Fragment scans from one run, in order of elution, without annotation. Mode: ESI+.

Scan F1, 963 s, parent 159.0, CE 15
57.0 : 100%, 113.0 : 47%, 117.9 : 47%, 129.0 : 93%

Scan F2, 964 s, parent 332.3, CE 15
79.1 : 4%, 81.1 : 4%, 91.1 : 34%, 115.0 : 6%, 123.0 : 7%, 123.0 : 4%, 138.6 : 4%, 138.9 : 18%, 141.0 : 5%, 141.0 : 4%, 145.0 : 3%, 150.7 : 3%, 155.2 : 4%, 157.0 : 10%, 159.0 : 6%, 163.0 : 7%, 163.9 : 3%, 165.0 : 5%, 177.0 : 6%, 203.0 : 8%, 219.0 : 9%, 233.0 : 4%, 240.3 : 76%, 241.3 : 4%, 241.3 : 6%, 254.0 : 5%, 261.1 : 5%, 332.3 : 100%

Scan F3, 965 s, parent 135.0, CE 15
50.8 : 44%, 53.2 : 100%, 53.9 : 27%, 56.0 : 61%, 60.6 : 67%, 65.4 : 39%, 66.9 : 31%, 73.3 : 29%, 77.8 : 65%, 80.3 : 44%, 81.2 : 42%, 82.9 : 32%, 83.6 : 38%, 89.7 : 76%, 97.9 : 32%, 107.5 : 74%, 108.5 : 44%, 110.7 : 39%, 123.0 : 61%, 124.7 : 33%, 127.2 : 33%, 130.7 : 38%

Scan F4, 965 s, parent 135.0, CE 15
56.7 : 47%, 58.8 : 26%, 79.0 : 18%, 81.7 : 17%, 85.1 : 17%, 101.5 : 21%, 135.0 : 100%

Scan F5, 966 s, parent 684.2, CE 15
73.0 : 15%, 147.1 : 13%, 158.1 : 11%, 207.0 : 21%, 207.0 : 11%, 221.1 : 35%, 222.1 : 17%, 267.0 : 27%, 281.0 : 35%, 325.0 : 15%, 325.9 : 11%, 336.5 : 10%, 341.0 : 100%, 342.0 : 43%, 343.0 : 29%, 355.1 : 44%, 357.1 : 22%, 366.8 : 13%, 395.8 : 14%, 401.0 : 28%, 429.1 : 94%, 430.1 : 10%, 431.1 : 17%, 477.9 : 16%, 549.7 : 11%, 588.0 : 13%, 615.9 : 11%, 684.2 : 41%

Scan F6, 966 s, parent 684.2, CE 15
73.0 : 8%, 147.1 : 7%, 207.0 : 27%, 207.0 : 7%, 221.1 : 57%, 251.0 : 5%, 265.3 : 5%, 267.0 : 23%, 281.0 : 19%, 282.0 : 15%, 288.5 : 7%, 308.9 : 6%, 325.0 : 13%, 337.2 : 7%, 341.0 : 100%, 342.0 : 12%, 343.0 : 22%, 344.0 : 5%, 345.1 : 6%, 347.6 : 6%, 355.1 : 34%, 357.1 : 15%, 411.6 : 5%, 429.1 : 59%, 430.1 : 18%, 431.1 : 11%, 445.0 : 6%, 684.2 : 22%

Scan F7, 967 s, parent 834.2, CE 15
73.0 : 10%, 111.8 : 13%, 114.9 : 8%, 207.0 : 15%, 207.8 : 9%, 221.1 : 31%, 222.1 : 17%, 245.1 : 13%, 267.0 : 32%, 269.0 : 17%, 281.0 : 80%, 282.0 : 39%, 283.0 : 60%, 284.0 : 9%, 319.8 : 9%, 327.0 : 15%, 328.9 : 12%, 341.0 : 23%, 342.0 : 21%, 343.0 : 18%, 355.1 : 100%, 356.1 : 62%, 357.1 : 59%, 366.0 : 11%, 417.0 : 18%, 429.1 : 13%, 668.1 : 8%, 834.2 : 36%

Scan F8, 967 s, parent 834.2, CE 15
73.0 : 15%, 147.1 : 51%, 207.0 : 25%, 221.1 : 58%, 222.1 : 27%, 223.1 : 15%, 267.0 : 39%, 268.0 : 10%, 269.0 : 12%, 281.0 : 85%, 282.0 : 27%, 283.0 : 13%, 283.0 : 35%, 328.0 : 19%, 341.0 : 15%, 343.0 : 18%, 355.1 : 87%, 356.1 : 16%, 356.1 : 25%, 357.1 : 57%, 358.1 : 11%, 401.0 : 21%, 401.0 : 7%, 415.0 : 13%, 417.0 : 12%, 564.5 : 8%, 654.9 : 8%, 834.2 : 100%

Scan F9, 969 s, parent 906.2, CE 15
73.0 : 23%, 147.1 : 16%, 161.9 : 9%, 207.0 : 19%, 208.0 : 15%, 221.1 : 54%, 267.0 : 23%, 267.0 : 12%, 279.6 : 10%, 281.0 : 66%, 304.2 : 13%, 341.0 : 67%, 342.0 : 11%, 342.0 : 15%, 343.0 : 10%, 351.5 : 9%, 355.1 : 100%, 356.1 : 42%, 357.1 : 14%, 361.0 : 10%, 429.1 : 92%, 430.1 : 13%, 430.1 : 27%, 531.9 : 12%, 787.3 : 9%, 877.1 : 9%, 878.0 : 10%, 906.2 : 28%

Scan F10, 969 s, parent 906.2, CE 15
59.5 : 7%, 73.0 : 9%, 147.1 : 21%, 160.2 : 10%, 207.0 : 27%, 216.3 : 7%, 221.1 : 54%, 267.0 : 14%, 281.0 : 63%, 282.0 : 11%, 341.0 : 60%, 342.0 : 14%, 343.0 : 11%, 353.0 : 7%, 355.1 : 100%, 356.1 : 21%, 357.1 : 14%, 359.5 : 7%, 402.5 : 8%, 415.0 : 13%, 429.1 : 65%, 430.1 : 14%, 431.1 : 10%, 431.1 : 19%, 432.1 : 8%, 817.7 : 10%, 906.2 : 9%, 906.2 : 36%

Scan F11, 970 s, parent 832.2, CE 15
73.0 : 8%, 147.1 : 21%, 207.0 : 11%, 221.1 : 35%, 222.1 : 6%, 223.1 : 7%, 267.0 : 36%, 268.0 : 3%, 269.0 : 5%, 281.0 : 69%, 282.0 : 11%, 283.0 : 7%, 283.0 : 3%, 327.0 : 13%, 341.0 : 25%, 342.0 : 4%, 355.1 : 100%, 356.1 : 29%, 357.1 : 16%, 401.0 : 7%, 403.0 : 3%, 415.0 : 11%, 416.0 : 6%, 429.1 : 12%, 431.1 : 3%, 815.2 : 3%, 832.2 : 18%, 832.2 : 10%

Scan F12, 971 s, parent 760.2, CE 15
73.0 : 9%, 147.1 : 17%, 207.0 : 14%, 209.0 : 9%, 221.1 : 20%, 222.1 : 10%, 223.1 : 9%, 281.0 : 100%, 282.0 : 38%, 283.0 : 29%, 284.0 : 10%, 327.0 : 15%, 328.0 : 9%, 341.0 : 25%, 341.0 : 10%, 343.0 : 13%, 355.1 : 12%, 357.1 : 8%, 403.0 : 8%, 429.1 : 9%, 430.1 : 23%, 431.1 : 12%, 480.4 : 7%, 503.1 : 7%, 504.1 : 11%, 505.1 : 24%, 603.5 : 8%, 760.2 : 34%

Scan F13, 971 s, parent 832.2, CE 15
73.0 : 6%, 147.1 : 22%, 207.0 : 12%, 208.0 : 5%, 221.1 : 43%, 222.1 : 4%, 222.1 : 6%, 267.0 : 21%, 268.0 : 5%, 281.0 : 63%, 282.0 : 15%, 283.0 : 8%, 297.1 : 3%, 327.0 : 8%, 341.0 : 17%, 341.0 : 6%, 342.0 : 3%, 343.0 : 3%, 355.1 : 100%, 356.1 : 27%, 357.1 : 17%, 401.0 : 5%, 415.0 : 7%, 429.1 : 8%, 430.1 : 3%, 489.0 : 3%, 503.1 : 3%, 832.2 : 30%

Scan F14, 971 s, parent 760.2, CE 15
147.1 : 41%, 207.0 : 37%, 221.1 : 32%, 221.1 : 17%, 267.0 : 15%, 281.0 : 100%, 282.0 : 54%, 283.0 : 39%, 283.0 : 37%, 325.0 : 15%, 327.0 : 14%, 329.0 : 13%, 341.0 : 35%, 342.0 : 52%, 343.0 : 16%, 343.0 : 15%, 356.1 : 22%, 415.0 : 12%, 416.0 : 18%, 417.0 : 13%, 429.1 : 21%, 430.1 : 10%, 430.1 : 24%, 431.1 : 11%, 450.6 : 12%, 497.5 : 11%, 504.1 : 24%, 760.2 : 36%

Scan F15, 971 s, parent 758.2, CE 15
73.0 : 12%, 147.1 : 17%, 149.0 : 4%, 207.0 : 17%, 221.1 : 20%, 221.1 : 5%, 267.0 : 10%, 281.0 : 100%, 282.0 : 28%, 283.0 : 14%, 325.0 : 5%, 327.0 : 9%, 327.0 : 4%, 327.0 : 6%, 341.0 : 46%, 342.0 : 11%, 355.1 : 16%, 356.1 : 8%, 357.1 : 5%, 415.0 : 14%, 416.0 : 4%, 429.1 : 8%, 429.1 : 6%, 430.1 : 9%, 503.1 : 7%, 504.1 : 5%, 505.1 : 7%, 758.2 : 25%

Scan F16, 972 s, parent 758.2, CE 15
73.0 : 10%, 147.1 : 26%, 207.0 : 32%, 221.1 : 23%, 265.0 : 7%, 267.0 : 14%, 281.0 : 100%, 282.0 : 15%, 283.0 : 13%, 325.0 : 9%, 327.0 : 23%, 328.0 : 6%, 341.0 : 52%, 342.0 : 8%, 342.0 : 6%, 343.0 : 9%, 355.1 : 14%, 356.1 : 15%, 415.0 : 6%, 415.0 : 14%, 417.0 : 6%, 429.1 : 23%, 431.1 : 5%, 503.1 : 20%, 504.1 : 5%, 505.1 : 7%, 758.2 : 13%, 758.2 : 19%

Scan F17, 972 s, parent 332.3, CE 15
58.1 : 5%, 85.4 : 4%, 91.1 : 30%, 91.3 : 3%, 93.1 : 5%, 103.1 : 4%, 113.0 : 4%, 123.0 : 10%, 131.0 : 4%, 138.9 : 58%, 142.3 : 8%, 159.0 : 4%, 159.0 : 9%, 163.0 : 5%, 165.0 : 7%, 186.5 : 5%, 195.0 : 3%, 203.0 : 6%, 204.0 : 8%, 210.0 : 4%, 219.0 : 8%, 231.1 : 3%, 240.3 : 39%, 241.3 : 13%, 261.1 : 4%, 262.1 : 5%, 323.7 : 9%, 332.3 : 100%

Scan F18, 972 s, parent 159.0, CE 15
78.3 : 100%, 80.1 : 43%, 117.0 : 75%, 117.1 : 84%, 140.4 : 54%, 142.0 : 59%, 159.1 : 49%

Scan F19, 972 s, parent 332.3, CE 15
65.0 : 10%, 81.1 : 8%, 91.1 : 34%, 120.9 : 5%, 123.0 : 5%, 138.9 : 28%, 141.0 : 7%, 141.4 : 4%, 157.0 : 7%, 177.0 : 9%, 191.0 : 13%, 195.0 : 14%, 195.5 : 4%, 201.0 : 8%, 208.0 : 6%, 211.1 : 5%, 219.0 : 13%, 221.0 : 10%, 240.3 : 50%, 241.3 : 16%, 241.3 : 4%, 253.0 : 10%, 261.0 : 11%, 270.5 : 5%, 283.0 : 8%, 305.1 : 5%, 332.3 : 100%, 332.3 : 33%

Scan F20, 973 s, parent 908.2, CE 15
72.8 : 13%, 73.0 : 16%, 147.1 : 20%, 207.0 : 44%, 208.0 : 13%, 209.0 : 11%, 221.1 : 61%, 222.1 : 19%, 223.1 : 11%, 267.0 : 26%, 281.0 : 56%, 282.0 : 15%, 283.0 : 12%, 283.0 : 12%, 284.0 : 17%, 328.5 : 12%, 341.0 : 100%, 342.0 : 57%, 342.1 : 11%, 343.0 : 30%, 355.1 : 35%, 356.1 : 45%, 357.0 : 12%, 357.1 : 16%, 429.1 : 66%, 430.1 : 40%, 431.1 : 33%, 908.2 : 52%

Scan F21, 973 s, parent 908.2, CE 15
147.1 : 35%, 207.0 : 30%, 208.0 : 18%, 221.1 : 70%, 223.1 : 16%, 267.0 : 26%, 268.0 : 14%, 269.0 : 17%, 281.0 : 72%, 282.0 : 15%, 341.0 : 100%, 342.0 : 38%, 343.0 : 25%, 343.0 : 21%, 355.1 : 86%, 356.1 : 71%, 357.1 : 63%, 358.1 : 16%, 429.1 : 71%, 430.1 : 60%, 431.1 : 19%, 431.1 : 30%, 432.1 : 15%, 600.4 : 12%, 813.6 : 12%, 880.2 : 12%, 908.2 : 37%, 908.2 : 51%

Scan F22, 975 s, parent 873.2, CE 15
143.8 : 40%, 153.3 : 40%, 172.9 : 93%, 179.4 : 48%, 230.1 : 95%, 233.7 : 69%, 305.9 : 43%, 314.7 : 100%, 329.3 : 38%, 337.7 : 60%, 369.1 : 38%, 393.0 : 52%, 405.9 : 45%, 419.3 : 53%, 420.0 : 52%, 434.8 : 44%, 459.7 : 42%, 496.4 : 53%, 519.0 : 59%, 610.0 : 48%, 611.2 : 52%, 623.7 : 89%, 650.0 : 89%, 776.6 : 63%, 793.6 : 48%, 820.8 : 50%, 832.9 : 76%, 833.2 : 89%

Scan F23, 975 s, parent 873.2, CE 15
72.8 : 90%, 135.0 : 47%, 141.6 : 82%, 187.3 : 56%, 206.0 : 63%, 299.0 : 49%, 338.0 : 68%, 372.5 : 51%, 376.3 : 59%, 419.0 : 49%, 448.6 : 63%, 461.6 : 69%, 464.9 : 53%, 475.5 : 50%, 481.4 : 75%, 494.4 : 47%, 521.2 : 69%, 555.3 : 87%, 556.5 : 50%, 630.3 : 72%, 668.5 : 47%, 690.7 : 90%, 703.8 : 57%, 744.3 : 51%, 756.4 : 50%, 778.3 : 100%, 787.2 : 60%, 873.2 : 51%

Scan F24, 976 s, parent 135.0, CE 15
65.0 : 100%

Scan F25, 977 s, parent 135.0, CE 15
79.1 : 59%, 105.0 : 100%, 108.0 : 83%

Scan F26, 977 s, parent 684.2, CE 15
73.0 : 12%, 147.1 : 14%, 193.9 : 10%, 207.0 : 52%, 208.4 : 10%, 211.0 : 10%, 221.1 : 46%, 222.1 : 10%, 245.9 : 9%, 249.0 : 10%, 267.0 : 42%, 283.0 : 17%, 325.0 : 23%, 325.5 : 9%, 341.0 : 100%, 342.0 : 44%, 355.1 : 15%, 355.1 : 21%, 356.1 : 11%, 368.8 : 12%, 429.1 : 44%, 429.1 : 28%, 430.1 : 11%, 430.1 : 21%, 456.0 : 9%, 459.4 : 10%, 509.6 : 10%, 684.2 : 22%

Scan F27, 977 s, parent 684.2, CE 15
73.0 : 12%, 101.2 : 10%, 147.1 : 9%, 148.1 : 9%, 149.0 : 11%, 207.0 : 24%, 221.1 : 11%, 222.1 : 10%, 267.0 : 41%, 268.0 : 9%, 293.3 : 18%, 325.0 : 15%, 341.0 : 100%, 342.0 : 30%, 343.0 : 31%, 355.1 : 42%, 356.1 : 19%, 370.2 : 9%, 401.0 : 17%, 429.1 : 65%, 430.1 : 55%, 431.1 : 11%, 431.6 : 9%, 431.8 : 10%, 465.5 : 9%, 505.3 : 11%, 670.7 : 11%, 684.2 : 20%

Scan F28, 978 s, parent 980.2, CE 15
73.0 : 14%, 99.1 : 8%, 135.4 : 8%, 147.1 : 33%, 197.7 : 8%, 207.0 : 39%, 208.0 : 11%, 221.1 : 49%, 223.1 : 9%, 267.0 : 9%, 281.0 : 100%, 282.0 : 37%, 307.7 : 11%, 341.0 : 63%, 342.0 : 22%, 343.0 : 10%, 355.1 : 57%, 356.1 : 41%, 415.0 : 12%, 429.1 : 43%, 429.1 : 15%, 430.1 : 12%, 431.1 : 19%, 503.1 : 18%, 650.6 : 11%, 739.3 : 8%, 906.2 : 18%, 980.2 : 50%

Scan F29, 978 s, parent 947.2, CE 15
51.1 : 74%, 53.5 : 37%, 64.5 : 37%, 114.9 : 48%, 153.5 : 36%, 168.4 : 66%, 196.3 : 100%, 227.2 : 34%, 300.8 : 49%, 304.0 : 35%, 309.3 : 29%, 350.7 : 52%, 384.2 : 45%, 391.8 : 35%, 392.9 : 42%, 443.2 : 48%, 484.8 : 43%, 601.3 : 54%, 620.2 : 56%, 660.5 : 51%, 687.0 : 57%, 725.8 : 43%, 753.7 : 52%, 771.5 : 38%, 782.6 : 40%, 782.8 : 42%, 803.7 : 30%, 825.8 : 43%

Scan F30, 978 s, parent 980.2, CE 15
73.0 : 7%, 147.1 : 15%, 149.0 : 8%, 207.0 : 25%, 221.1 : 55%, 267.0 : 22%, 281.0 : 100%, 282.0 : 36%, 283.0 : 21%, 295.1 : 7%, 341.0 : 65%, 342.0 : 23%, 355.1 : 70%, 356.1 : 9%, 357.1 : 12%, 369.1 : 9%, 415.0 : 17%, 415.0 : 16%, 416.0 : 7%, 429.1 : 70%, 430.1 : 29%, 430.1 : 12%, 431.1 : 16%, 503.1 : 55%, 504.1 : 7%, 505.1 : 15%, 851.0 : 7%, 980.2 : 75%

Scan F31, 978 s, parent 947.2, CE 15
106.4 : 33%, 177.1 : 35%, 227.6 : 26%, 374.8 : 33%, 431.0 : 100%, 456.2 : 17%, 471.4 : 35%, 579.1 : 19%, 637.4 : 16%, 645.3 : 20%, 654.2 : 20%, 768.7 : 35%, 783.2 : 17%, 796.5 : 22%, 812.0 : 41%, 819.8 : 31%, 833.2 : 20%, 947.2 : 53%, 947.2 : 54%

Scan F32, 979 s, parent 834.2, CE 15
73.0 : 11%, 147.1 : 17%, 167.3 : 8%, 207.0 : 17%, 221.1 : 62%, 222.1 : 29%, 223.1 : 10%, 267.0 : 28%, 268.0 : 17%, 281.0 : 96%, 282.0 : 60%, 283.0 : 40%, 284.0 : 8%, 327.0 : 7%, 341.0 : 18%, 342.0 : 18%, 344.0 : 7%, 355.1 : 100%, 356.1 : 71%, 357.1 : 50%, 358.1 : 18%, 359.1 : 10%, 417.0 : 7%, 429.1 : 15%, 430.1 : 11%, 431.1 : 7%, 579.1 : 9%, 834.2 : 81%

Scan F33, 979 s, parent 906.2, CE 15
73.0 : 14%, 147.1 : 19%, 207.0 : 22%, 208.0 : 5%, 221.1 : 56%, 222.1 : 9%, 265.0 : 5%, 267.0 : 29%, 281.0 : 55%, 282.0 : 14%, 283.0 : 10%, 325.0 : 6%, 327.0 : 6%, 341.0 : 74%, 342.0 : 26%, 343.0 : 7%, 343.0 : 6%, 355.1 : 100%, 356.1 : 32%, 357.1 : 14%, 401.0 : 12%, 415.0 : 10%, 429.1 : 73%, 430.1 : 40%, 431.1 : 16%, 432.1 : 6%, 503.1 : 5%, 906.2 : 61%

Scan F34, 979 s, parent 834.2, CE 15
73.0 : 17%, 147.1 : 25%, 207.0 : 18%, 221.1 : 40%, 222.1 : 17%, 241.0 : 6%, 267.0 : 12%, 267.0 : 28%, 268.0 : 9%, 281.0 : 66%, 282.0 : 29%, 283.0 : 25%, 284.0 : 9%, 327.0 : 11%, 341.0 : 16%, 342.0 : 16%, 343.0 : 9%, 343.0 : 15%, 348.7 : 6%, 355.1 : 100%, 356.1 : 65%, 357.1 : 56%, 358.1 : 23%, 401.0 : 7%, 417.0 : 9%, 431.1 : 10%, 504.1 : 12%, 834.2 : 56%

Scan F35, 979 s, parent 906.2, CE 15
73.0 : 15%, 147.1 : 28%, 149.0 : 6%, 207.0 : 34%, 221.1 : 63%, 222.1 : 9%, 223.1 : 6%, 266.7 : 6%, 267.0 : 29%, 268.0 : 6%, 281.0 : 76%, 282.0 : 20%, 341.0 : 91%, 342.0 : 29%, 343.0 : 7%, 343.0 : 6%, 355.1 : 94%, 356.1 : 15%, 356.1 : 34%, 357.1 : 14%, 357.1 : 8%, 401.0 : 10%, 415.0 : 14%, 429.1 : 100%, 430.1 : 30%, 431.1 : 18%, 503.1 : 7%, 906.2 : 69%

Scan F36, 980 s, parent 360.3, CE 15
51.4 : 20%, 58.5 : 21%, 74.3 : 29%, 76.3 : 24%, 78.0 : 21%, 91.1 : 32%, 99.6 : 19%, 107.4 : 45%, 121.2 : 54%, 135.9 : 21%, 150.0 : 20%, 161.4 : 28%, 164.9 : 18%, 183.0 : 22%, 187.6 : 22%, 201.1 : 18%, 218.6 : 29%, 232.3 : 30%, 254.2 : 34%, 257.3 : 65%, 263.0 : 25%, 268.3 : 85%, 269.3 : 22%, 280.0 : 35%, 304.4 : 23%, 340.6 : 21%, 357.2 : 22%, 360.3 : 100%

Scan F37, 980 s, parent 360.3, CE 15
69.0 : 9%, 91.0 : 8%, 91.1 : 22%, 91.3 : 6%, 122.4 : 14%, 127.0 : 9%, 135.3 : 6%, 138.3 : 6%, 167.0 : 10%, 177.1 : 21%, 182.3 : 16%, 191.0 : 11%, 193.0 : 11%, 221.0 : 9%, 242.8 : 15%, 247.0 : 6%, 263.6 : 7%, 268.3 : 46%, 279.1 : 6%, 284.4 : 19%, 288.3 : 16%, 318.9 : 7%, 328.0 : 14%, 333.5 : 12%, 336.2 : 19%, 341.0 : 10%, 353.9 : 12%, 360.3 : 100%

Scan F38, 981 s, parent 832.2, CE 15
73.0 : 7%, 147.1 : 7%, 147.1 : 5%, 207.0 : 11%, 208.0 : 4%, 221.1 : 46%, 267.0 : 22%, 281.0 : 54%, 282.0 : 13%, 283.0 : 11%, 327.0 : 10%, 341.0 : 25%, 342.0 : 4%, 355.1 : 100%, 356.1 : 25%, 357.1 : 12%, 362.5 : 5%, 401.0 : 7%, 402.0 : 6%, 415.0 : 9%, 416.0 : 4%, 429.1 : 8%, 430.1 : 6%, 503.1 : 5%, 504.1 : 5%, 514.1 : 4%, 832.2 : 7%, 832.2 : 20%

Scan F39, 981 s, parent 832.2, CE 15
73.0 : 10%, 147.1 : 11%, 148.1 : 5%, 207.0 : 17%, 221.1 : 44%, 222.1 : 10%, 223.1 : 5%, 267.0 : 29%, 268.0 : 5%, 269.0 : 5%, 281.0 : 56%, 282.0 : 17%, 283.0 : 6%, 283.0 : 5%, 327.0 : 10%, 341.0 : 5%, 341.0 : 12%, 342.0 : 7%, 355.1 : 100%, 356.1 : 29%, 357.0 : 8%, 401.0 : 11%, 415.0 : 5%, 415.0 : 6%, 429.1 : 10%, 503.1 : 6%, 832.2 : 8%, 832.2 : 19%

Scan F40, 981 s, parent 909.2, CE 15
73.0 : 25%, 147.1 : 26%, 207.0 : 19%, 221.1 : 39%, 222.1 : 24%, 222.1 : 20%, 223.1 : 27%, 267.0 : 40%, 269.0 : 16%, 281.0 : 48%, 282.0 : 19%, 283.0 : 18%, 341.0 : 50%, 342.0 : 17%, 343.0 : 52%, 343.0 : 23%, 355.1 : 66%, 356.1 : 47%, 357.1 : 74%, 358.1 : 13%, 429.1 : 30%, 430.1 : 20%, 431.1 : 51%, 432.1 : 23%, 433.1 : 14%, 906.2 : 12%, 907.2 : 19%, 909.2 : 100%

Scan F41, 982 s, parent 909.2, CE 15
147.1 : 51%, 207.0 : 16%, 208.0 : 19%, 221.1 : 54%, 222.1 : 35%, 223.1 : 28%, 267.0 : 17%, 281.0 : 52%, 283.0 : 20%, 341.0 : 58%, 342.0 : 39%, 343.0 : 34%, 344.0 : 17%, 355.1 : 63%, 356.1 : 63%, 357.1 : 28%, 357.1 : 46%, 358.1 : 20%, 429.1 : 58%, 430.1 : 24%, 430.1 : 29%, 431.1 : 47%, 431.1 : 26%, 432.1 : 61%, 506.1 : 12%, 737.1 : 15%, 909.2 : 14%, 909.2 : 100%

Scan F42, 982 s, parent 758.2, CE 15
62.9 : 5%, 73.0 : 6%, 93.0 : 7%, 147.1 : 16%, 207.0 : 9%, 221.1 : 16%, 222.1 : 9%, 242.6 : 6%, 267.0 : 16%, 281.0 : 100%, 282.0 : 29%, 295.1 : 7%, 341.0 : 41%, 342.0 : 16%, 343.0 : 5%, 355.1 : 29%, 356.1 : 16%, 396.3 : 5%, 415.0 : 17%, 417.0 : 14%, 429.1 : 15%, 430.1 : 14%, 503.1 : 17%, 507.1 : 7%, 634.8 : 6%, 692.2 : 6%, 728.2 : 6%, 758.2 : 26%

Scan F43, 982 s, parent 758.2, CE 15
73.0 : 6%, 132.7 : 6%, 147.1 : 29%, 149.0 : 7%, 207.0 : 16%, 221.1 : 36%, 222.1 : 17%, 265.0 : 6%, 267.0 : 7%, 281.0 : 100%, 282.0 : 23%, 282.0 : 8%, 283.0 : 7%, 327.0 : 13%, 341.0 : 38%, 342.0 : 7%, 355.1 : 13%, 415.0 : 7%, 415.0 : 6%, 429.1 : 8%, 440.0 : 7%, 503.1 : 19%, 504.1 : 10%, 505.1 : 8%, 576.8 : 9%, 635.2 : 12%, 699.1 : 8%, 758.2 : 21%

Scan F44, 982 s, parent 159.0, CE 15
52.4 : 77%, 63.0 : 58%, 68.6 : 52%, 69.4 : 40%, 69.5 : 50%, 75.3 : 56%, 78.1 : 69%, 79.4 : 54%, 83.9 : 52%, 89.0 : 71%, 89.5 : 98%, 91.5 : 79%, 96.0 : 50%, 103.9 : 48%, 108.4 : 48%, 109.2 : 81%, 109.6 : 42%, 109.8 : 67%, 110.1 : 100%, 111.5 : 40%, 117.0 : 33%, 119.4 : 57%, 126.0 : 79%, 126.4 : 60%, 129.5 : 42%, 141.0 : 44%, 149.2 : 42%, 159.0 : 40%

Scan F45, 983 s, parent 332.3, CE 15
58.6 : 6%, 84.9 : 3%, 91.1 : 19%, 91.1 : 5%, 117.0 : 3%, 123.0 : 7%, 131.0 : 5%, 137.0 : 6%, 138.9 : 33%, 141.0 : 10%, 141.0 : 4%, 144.8 : 5%, 157.0 : 8%, 159.0 : 3%, 166.9 : 4%, 180.3 : 3%, 193.5 : 4%, 201.0 : 3%, 219.0 : 9%, 221.0 : 3%, 240.3 : 39%, 241.3 : 9%, 258.0 : 3%, 261.1 : 4%, 290.4 : 4%, 320.4 : 7%, 332.3 : 44%, 332.3 : 100%

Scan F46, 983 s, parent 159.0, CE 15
67.1 : 57%, 73.2 : 39%, 87.3 : 23%, 97.0 : 19%, 98.0 : 42%, 99.0 : 31%, 101.0 : 21%, 115.0 : 44%, 117.0 : 33%, 118.0 : 42%, 133.4 : 32%, 148.3 : 100%, 159.0 : 50%

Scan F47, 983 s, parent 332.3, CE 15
58.1 : 3%, 91.1 : 24%, 114.5 : 4%, 123.0 : 6%, 138.9 : 7%, 139.0 : 17%, 139.9 : 3%, 149.0 : 4%, 149.0 : 6%, 157.0 : 5%, 163.0 : 7%, 165.0 : 8%, 177.0 : 4%, 183.0 : 5%, 187.0 : 4%, 191.0 : 3%, 195.0 : 5%, 201.0 : 11%, 206.7 : 4%, 207.1 : 5%, 211.0 : 4%, 219.0 : 6%, 219.0 : 7%, 237.0 : 4%, 240.3 : 40%, 261.1 : 12%, 262.0 : 5%, 332.3 : 100%

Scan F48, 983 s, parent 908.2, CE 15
73.0 : 23%, 147.1 : 28%, 207.0 : 30%, 221.1 : 65%, 222.1 : 9%, 222.1 : 29%, 223.1 : 10%, 267.0 : 26%, 268.0 : 10%, 281.0 : 100%, 282.0 : 31%, 283.0 : 14%, 341.0 : 77%, 342.0 : 49%, 343.0 : 38%, 344.0 : 9%, 355.1 : 99%, 356.1 : 50%, 357.1 : 39%, 358.1 : 11%, 402.0 : 10%, 429.1 : 21%, 429.1 : 51%, 430.1 : 20%, 430.1 : 62%, 431.1 : 51%, 432.1 : 23%, 908.2 : 83%

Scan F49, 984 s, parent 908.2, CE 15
73.0 : 18%, 147.1 : 29%, 147.1 : 13%, 207.0 : 48%, 208.0 : 15%, 209.0 : 14%, 221.1 : 82%, 222.1 : 34%, 267.0 : 31%, 268.0 : 29%, 281.0 : 76%, 282.0 : 13%, 282.0 : 25%, 283.0 : 33%, 325.0 : 11%, 341.0 : 100%, 342.0 : 61%, 343.0 : 47%, 355.1 : 95%, 356.1 : 76%, 357.1 : 37%, 358.1 : 18%, 401.0 : 14%, 429.1 : 86%, 430.1 : 75%, 431.1 : 44%, 908.2 : 56%, 908.2 : 48%

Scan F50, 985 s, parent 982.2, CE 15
73.0 : 9%, 147.1 : 15%, 207.0 : 24%, 221.1 : 35%, 222.1 : 17%, 267.0 : 14%, 281.0 : 100%, 282.0 : 27%, 283.0 : 40%, 327.0 : 13%, 341.0 : 45%, 342.0 : 17%, 342.0 : 13%, 343.0 : 10%, 343.0 : 17%, 344.0 : 8%, 355.1 : 40%, 356.1 : 35%, 357.1 : 10%, 357.1 : 16%, 415.0 : 17%, 416.0 : 9%, 429.1 : 35%, 430.1 : 8%, 430.1 : 9%, 431.1 : 38%, 505.1 : 8%, 982.2 : 74%

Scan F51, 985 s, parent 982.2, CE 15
73.0 : 7%, 147.1 : 26%, 207.0 : 26%, 221.1 : 69%, 222.1 : 11%, 223.1 : 10%, 267.0 : 13%, 281.0 : 100%, 282.0 : 44%, 283.0 : 25%, 341.0 : 56%, 342.0 : 43%, 343.0 : 13%, 343.0 : 13%, 355.1 : 60%, 356.1 : 32%, 357.1 : 19%, 358.1 : 7%, 415.0 : 25%, 416.0 : 8%, 417.0 : 7%, 429.1 : 27%, 430.1 : 26%, 431.1 : 18%, 503.1 : 17%, 504.1 : 15%, 505.1 : 21%, 982.2 : 67%

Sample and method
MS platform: Waters SYNAPT G2-S
